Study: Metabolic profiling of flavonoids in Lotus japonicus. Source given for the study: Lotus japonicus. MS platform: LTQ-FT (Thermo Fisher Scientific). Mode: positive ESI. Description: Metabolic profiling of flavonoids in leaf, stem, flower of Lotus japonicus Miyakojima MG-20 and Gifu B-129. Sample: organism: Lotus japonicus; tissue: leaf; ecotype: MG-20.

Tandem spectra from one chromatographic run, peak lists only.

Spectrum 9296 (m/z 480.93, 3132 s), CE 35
# ≤ 5 %
454.81 458.62
# 5–25 %
439.37 440.98 455.59 457.36
# > 25 %
438.17 440.12

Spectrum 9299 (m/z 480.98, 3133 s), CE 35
# ≤ 5 %
455.05 456.76 458.66
# 5–25 %
439.14 440.98 455.69 457.60
# > 25 %
438.05 440.02

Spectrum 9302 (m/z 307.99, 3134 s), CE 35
# ≤ 5 %
203.03 216.04 223.03 237.84 246.29 267.88 284.79
# 5–25 %
175.09 180.04 208.04 209.11 266.85 281.17
# > 25 %
202.08 244.08 245.09 265.87 280.00

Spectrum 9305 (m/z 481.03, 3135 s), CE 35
# 5–25 %
439.31 440.98 455.60 457.38
# > 25 %
438.13 440.13

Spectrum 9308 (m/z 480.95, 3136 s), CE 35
# ≤ 5 %
437.97 455.81 456.61 458.64
# 5–25 %
439.02 441.04 457.45
# > 25 %
440.01

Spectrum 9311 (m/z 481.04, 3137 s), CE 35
# ≤ 5 %
458.64
# 5–25 %
439.19 440.98 455.61 457.41
# > 25 %
438.01 440.01

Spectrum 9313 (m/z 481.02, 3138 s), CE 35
# ≤ 5 %
455.00 456.76 458.64
# 5–25 %
439.06 441.01 455.68 457.58
# > 25 %
438.03 440.00

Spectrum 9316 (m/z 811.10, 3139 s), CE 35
# ≤ 5 %
308.24 344.13 439.10 456.26 532.01 714.44 723.73 727.79 738.54 789.10 792.34 794.40
# 5–25 %
438.14 666.04 681.04 722.66 737.53 788.03 793.65 801.79
# > 25 %
680.05 736.58

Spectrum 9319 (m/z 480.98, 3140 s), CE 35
# ≤ 5 %
437.99 456.08 456.89 458.65
# 5–25 %
439.16 440.99 457.56
# > 25 %
440.03

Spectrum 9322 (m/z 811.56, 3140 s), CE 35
# ≤ 5 %
308.22 439.20 456.26 538.36 666.98 681.58 723.67 727.77 728.59 738.53
# 5–25 %
438.02 666.08 679.88 680.57 722.69 737.59 787.90 788.59 793.18 794.06 801.81
# > 25 %
736.63

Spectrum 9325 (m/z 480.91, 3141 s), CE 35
# ≤ 5 %
454.50 455.67 456.44 458.67
# 5–25 %
438.02 439.04 441.11 457.44
# > 25 %
440.03

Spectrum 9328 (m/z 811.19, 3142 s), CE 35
# ≤ 5 %
308.20 439.12 555.37 626.39 691.01 723.59 727.71 738.36 780.02 788.89
# 5–25 %
438.10 666.20 681.59 722.68 737.41 788.09 793.15 794.16 801.73
# > 25 %
679.79 680.52 736.54

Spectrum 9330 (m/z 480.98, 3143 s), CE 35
# ≤ 5 %
456.46
# 5–25 %
438.10 439.23 440.98 457.74
# > 25 %
440.00

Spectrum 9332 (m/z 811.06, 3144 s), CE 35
# ≤ 5 %
308.25 438.04 456.16 538.24 555.30 666.98 671.46 681.55 723.48 727.78 728.55 780.27 789.05
# 5–25 %
666.03 679.77 680.53 722.63 737.51 788.08 793.46 801.69
# > 25 %
736.60

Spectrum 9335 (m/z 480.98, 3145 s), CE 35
# ≤ 5 %
437.95 455.98 458.59
# 5–25 %
438.97 441.01 456.98 457.60
# > 25 %
439.93

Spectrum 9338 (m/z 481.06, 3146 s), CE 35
# ≤ 5 %
438.14 455.51 458.76
# 5–25 %
439.22 441.02 456.73 457.58
# > 25 %
440.02

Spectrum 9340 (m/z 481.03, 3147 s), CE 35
# ≤ 5 %
437.92 458.71
# 5–25 %
438.97 440.98 456.73 457.61
# > 25 %
439.97

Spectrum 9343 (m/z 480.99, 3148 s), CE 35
# ≤ 5 %
454.80 458.62
# 5–25 %
439.36 440.99 455.61 457.35
# > 25 %
438.19 440.10

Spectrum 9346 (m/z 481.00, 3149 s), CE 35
# ≤ 5 %
455.58 456.52 458.63
# 5–25 %
438.00 439.21 441.10 457.48
# > 25 %
440.02

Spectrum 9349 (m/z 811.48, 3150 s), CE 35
# ≤ 5 %
308.23 456.19 555.28 671.40 728.61 738.50 792.80
# 5–25 %
438.00 665.84 666.58 681.07 722.37 723.16 727.72 788.12 789.15 793.40 794.07 801.89
# > 25 %
680.13 736.43 737.09

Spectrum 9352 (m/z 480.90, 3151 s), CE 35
# ≤ 5 %
454.90 456.84 458.70
# 5–25 %
438.98 440.98 455.75 457.61
# > 25 %
438.02 439.99

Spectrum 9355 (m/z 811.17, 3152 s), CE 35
# ≤ 5 %
308.19 456.38 538.25 555.39 667.08 802.45
# 5–25 %
437.94 666.17 680.90 681.57 722.61 723.62 728.11 738.12 787.94 788.59 793.14 793.98 801.72
# > 25 %
680.06 736.35 737.05

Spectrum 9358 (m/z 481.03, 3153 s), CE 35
# ≤ 5 %
454.84 456.77 458.58
# 5–25 %
439.34 440.97 455.61 457.56
# > 25 %
438.07 440.11

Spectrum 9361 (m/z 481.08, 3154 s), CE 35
# ≤ 5 %
437.87 455.68 456.61 458.62
# 5–25 %
439.06 440.97 457.48
# > 25 %
439.98

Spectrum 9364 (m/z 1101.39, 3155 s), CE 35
# ≤ 5 %
339.28 514.31 536.22 745.38 859.35 891.36 970.40 988.45
# 5–25 %
485.27 486.23 504.23 607.33 632.29 647.32 648.35 666.29 834.38 892.34 1083.53 1084.55
# > 25 %
665.25 1043.38

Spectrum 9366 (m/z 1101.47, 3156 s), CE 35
# ≤ 5 %
339.23 504.22 514.25 632.28 745.42 859.48 891.35 970.46 988.46 1044.46
# 5–25 %
485.32 486.28 607.37 647.31 648.36 666.28 834.33 892.35 1083.54 1084.59
# > 25 %
665.29 1043.39

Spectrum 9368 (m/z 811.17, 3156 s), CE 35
# ≤ 5 %
308.16 439.21 456.43 538.21 626.34 666.91 682.12 728.11 789.15 794.05 801.37 802.14
# 5–25 %
438.13 666.10 681.11 722.38 723.11 737.52 788.13 793.11
# > 25 %
680.11 736.60

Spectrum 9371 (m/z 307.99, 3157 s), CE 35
# ≤ 5 %
180.09 203.09 216.02 223.10 237.95 239.91 246.00 267.99 284.79
# 5–25 %
174.97 208.08 209.15 266.99 280.94
# > 25 %
201.97 244.04 245.06 265.94 279.99

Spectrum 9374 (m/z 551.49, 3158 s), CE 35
# ≤ 5 %
185.10 309.13 389.91 439.17 446.36 461.96 470.10 471.26 485.50 486.51 495.89 499.89 525.95
# 5–25 %
210.15 211.07 325.23 438.29 468.69 494.95 536.19 542.51
# > 25 %
324.21

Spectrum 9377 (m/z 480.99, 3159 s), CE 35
# ≤ 5 %
454.97 455.71 458.58
# 5–25 %
439.20 440.99 456.83 457.61
# > 25 %
437.98 440.00
